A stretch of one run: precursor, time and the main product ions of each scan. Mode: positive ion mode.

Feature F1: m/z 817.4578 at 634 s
<pre>
    (817.450, 1.000)
    (815.492, 0.103)
    (226.953, 0.048)
    (362.924, 0.047)
    (456.824, 0.036)
    (620.335, 0.033)
    (814.749, 0.032)
    (438.094, 0.031)
    (724.751, 0.031)
    (633.481, 0.031)
</pre>

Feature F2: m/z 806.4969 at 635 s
<pre>
    (802.479, 1.000)
    (803.482, 0.716)
    (804.482, 0.277)
    (604.355, 0.048)
</pre>

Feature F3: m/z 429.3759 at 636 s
<pre>
    (429.373, 1.000)
    (226.950, 0.332)
    (158.964, 0.089)
    (411.361, 0.050)
    (427.296, 0.033)
    (294.940, 0.026)
    (185.135, 0.022)
    (362.926, 0.020)
    (227.951, 0.020)
    (233.160, 0.019)
</pre>

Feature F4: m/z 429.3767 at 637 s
<pre>
    (429.374, 1.000)
    (226.951, 0.276)
    (158.964, 0.057)
    (427.302, 0.056)
    (227.956, 0.044)
    (159.115, 0.040)
    (175.113, 0.037)
    (411.364, 0.029)
    (107.085, 0.028)
    (161.097, 0.027)
</pre>

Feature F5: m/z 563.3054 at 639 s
<pre>
    (563.300, 1.000)
    (461.236, 0.154)
    (535.274, 0.138)
    (435.251, 0.132)
    (226.954, 0.123)
    (362.929, 0.118)
    (447.209, 0.085)
    (536.275, 0.073)
    (433.234, 0.067)
    (533.271, 0.065)
</pre>

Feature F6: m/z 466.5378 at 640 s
<pre>
    (466.534, 1.000)
    (214.252, 0.065)
    (158.958, 0.039)
    (243.295, 0.036)
    (294.297, 0.036)
    (147.049, 0.033)
    (177.019, 0.033)
    (184.884, 0.033)
    (373.149, 0.032)
    (463.398, 0.031)
</pre>

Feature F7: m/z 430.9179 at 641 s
<pre>
    (226.953, 1.000)
    (429.371, 0.220)
    (158.962, 0.155)
    (184.883, 0.075)
    (227.956, 0.066)
    (140.129, 0.063)
    (320.864, 0.061)
    (91.055, 0.060)
    (306.167, 0.053)
    (160.979, 0.051)
</pre>

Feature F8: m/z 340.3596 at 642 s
<pre>
    (340.356, 1.000)
    (302.889, 0.108)
    (321.322, 0.102)
    (149.152, 0.095)
    (169.162, 0.090)
    (230.240, 0.084)
    (190.933, 0.083)
    (241.188, 0.077)
    (305.777, 0.074)
    (303.308, 0.072)
</pre>

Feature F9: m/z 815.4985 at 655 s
<pre>
    (815.491, 1.000)
    (226.950, 0.088)
    (617.379, 0.083)
    (158.965, 0.071)
    (419.244, 0.070)
    (405.225, 0.062)
    (813.755, 0.048)
    (320.872, 0.045)
    (242.937, 0.045)
    (812.575, 0.045)
</pre>

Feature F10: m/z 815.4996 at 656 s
<pre>
    (815.491, 1.000)
    (617.366, 0.032)
    (226.953, 0.021)
    (811.531, 0.018)
    (419.242, 0.018)
    (420.244, 0.016)
    (618.362, 0.013)
    (812.542, 0.010)
    (221.113, 0.010)
    (405.216, 0.009)
</pre>

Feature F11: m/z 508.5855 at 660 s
<pre>
    (508.579, 1.000)
    (441.295, 0.400)
    (506.575, 0.183)
    (226.949, 0.155)
    (256.297, 0.124)
    (316.792, 0.112)
    (252.878, 0.095)
    (395.947, 0.095)
    (433.428, 0.095)
    (506.525, 0.093)
</pre>

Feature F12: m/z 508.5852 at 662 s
<pre>
    (508.581, 1.000)
    (441.297, 0.319)
    (442.295, 0.124)
    (492.562, 0.088)
    (226.957, 0.085)
    (353.368, 0.070)
    (395.848, 0.070)
    (481.835, 0.067)
    (285.294, 0.065)
    (158.955, 0.064)
</pre>

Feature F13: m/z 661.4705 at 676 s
<pre>
    (661.462, 1.000)
    (349.199, 0.139)
    (252.880, 0.106)
    (313.274, 0.098)
    (184.889, 0.069)
    (158.963, 0.057)
    (185.134, 0.056)
    (405.226, 0.053)
    (473.098, 0.052)
    (493.557, 0.052)
</pre>

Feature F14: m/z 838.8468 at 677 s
<pre>
    (226.953, 1.000)
    (566.891, 0.460)
    (430.914, 0.294)
    (362.928, 0.278)
    (634.885, 0.272)
    (702.860, 0.206)
    (158.965, 0.176)
    (498.898, 0.127)
    (703.876, 0.110)
    (294.943, 0.108)
</pre>

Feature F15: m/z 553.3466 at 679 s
<pre>
    (497.280, 1.000)
    (498.282, 0.463)
    (441.217, 0.148)
    (499.285, 0.087)
    (538.306, 0.049)
    (551.589, 0.049)
    (550.630, 0.044)
</pre>

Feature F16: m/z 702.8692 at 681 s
<pre>
    (430.911, 1.000)
    (226.951, 0.865)
    (158.965, 0.446)
    (498.903, 0.409)
    (362.925, 0.340)
    (566.891, 0.270)
    (634.863, 0.124)
    (702.868, 0.108)
    (294.936, 0.087)
    (501.993, 0.069)
</pre>

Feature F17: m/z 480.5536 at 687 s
<pre>
    (480.551, 1.000)
    (441.297, 0.152)
    (216.932, 0.101)
    (257.305, 0.096)
    (442.295, 0.072)
    (410.366, 0.068)
    (439.120, 0.067)
    (284.815, 0.066)
    (445.281, 0.066)
    (277.145, 0.060)
</pre>

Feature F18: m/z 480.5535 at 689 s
<pre>
    (480.548, 1.000)
    (441.302, 0.344)
    (442.306, 0.189)
    (476.311, 0.100)
    (478.536, 0.100)
    (243.285, 0.086)
    (276.926, 0.080)
    (107.978, 0.076)
    (254.281, 0.076)
    (371.160, 0.076)
</pre>

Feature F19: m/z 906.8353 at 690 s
<pre>
    (226.952, 1.000)
    (362.929, 0.544)
    (634.871, 0.397)
    (702.862, 0.335)
    (770.837, 0.257)
    (430.914, 0.205)
    (498.897, 0.205)
    (494.570, 0.184)
    (158.964, 0.157)
    (838.833, 0.137)
</pre>

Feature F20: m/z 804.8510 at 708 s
<pre>
    (226.949, 1.000)
    (430.919, 0.532)
    (498.900, 0.310)
    (158.967, 0.301)
    (522.598, 0.162)
    (634.874, 0.162)
    (566.927, 0.158)
    (362.926, 0.154)
    (566.885, 0.141)
    (760.098, 0.117)
</pre>

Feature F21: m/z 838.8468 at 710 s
<pre>
    (226.950, 1.000)
    (566.886, 0.646)
    (430.910, 0.582)
    (702.864, 0.573)
    (362.924, 0.430)
    (770.847, 0.351)
    (634.879, 0.286)
    (158.963, 0.267)
    (498.903, 0.169)
    (703.875, 0.131)
</pre>

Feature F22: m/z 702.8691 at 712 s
<pre>
    (430.913, 1.000)
    (226.951, 0.609)
    (566.890, 0.339)
    (158.963, 0.307)
    (498.898, 0.210)
    (362.924, 0.157)
    (494.570, 0.084)
    (634.876, 0.079)
    (363.929, 0.059)
    (432.928, 0.059)
</pre>

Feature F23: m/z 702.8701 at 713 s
<pre>
    (430.913, 1.000)
    (226.951, 0.511)
    (498.901, 0.265)
    (362.925, 0.226)
    (158.965, 0.149)
    (566.885, 0.141)
    (294.937, 0.115)
    (702.861, 0.054)
    (699.607, 0.051)
    (363.931, 0.050)
</pre>

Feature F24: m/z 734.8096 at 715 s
<pre>
    (226.952, 1.000)
    (430.910, 0.425)
    (362.925, 0.414)
    (158.966, 0.179)
    (294.936, 0.163)
    (634.874, 0.161)
    (431.919, 0.155)
    (197.084, 0.144)
    (498.896, 0.137)
    (337.232, 0.124)
</pre>

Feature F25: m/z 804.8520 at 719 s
<pre>
    (226.951, 1.000)
    (430.912, 0.484)
    (362.925, 0.409)
    (146.122, 0.258)
    (498.902, 0.224)
    (634.871, 0.173)
    (431.916, 0.144)
    (216.926, 0.140)
    (509.342, 0.127)
    (158.964, 0.122)
</pre>

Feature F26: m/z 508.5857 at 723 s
<pre>
    (508.580, 1.000)
    (226.959, 0.120)
    (441.297, 0.096)
    (505.830, 0.090)
    (284.324, 0.080)
    (240.273, 0.071)
    (505.352, 0.071)
    (331.975, 0.070)
    (505.556, 0.068)
    (329.243, 0.064)
</pre>

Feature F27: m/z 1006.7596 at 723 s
<pre>
    (226.950, 1.000)
    (702.856, 0.265)
    (362.923, 0.226)
    (430.911, 0.212)
    (158.966, 0.204)
    (1004.245, 0.162)
    (488.858, 0.113)
    (838.851, 0.109)
    (670.859, 0.107)
    (480.772, 0.105)
</pre>

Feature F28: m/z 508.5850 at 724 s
<pre>
    (508.582, 1.000)
    (226.949, 0.158)
    (371.165, 0.130)
    (442.303, 0.130)
    (464.526, 0.130)
    (506.574, 0.126)
    (119.085, 0.105)
    (437.494, 0.088)
    (441.303, 0.088)
    (445.301, 0.088)
</pre>

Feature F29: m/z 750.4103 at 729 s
<pre>
    (709.381, 1.000)
    (710.379, 0.491)
    (226.949, 0.324)
    (712.377, 0.253)
    (711.375, 0.250)
    (746.838, 0.196)
    (747.847, 0.195)
    (158.962, 0.127)
    (747.552, 0.111)
    (227.946, 0.105)
</pre>

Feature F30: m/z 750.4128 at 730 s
<pre>
    (709.378, 1.000)
    (711.379, 0.579)
    (710.382, 0.521)
    (226.951, 0.176)
    (695.354, 0.142)
    (712.376, 0.141)
    (713.389, 0.141)
    (158.966, 0.109)
    (631.422, 0.104)
    (747.841, 0.103)
</pre>

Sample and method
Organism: Cyanobacteria
Acquired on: maXis
Preparation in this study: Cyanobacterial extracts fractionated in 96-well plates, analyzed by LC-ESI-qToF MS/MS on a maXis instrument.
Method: LC-ESI-qToF MS/MS, maXis
Title: Cyanobacteria
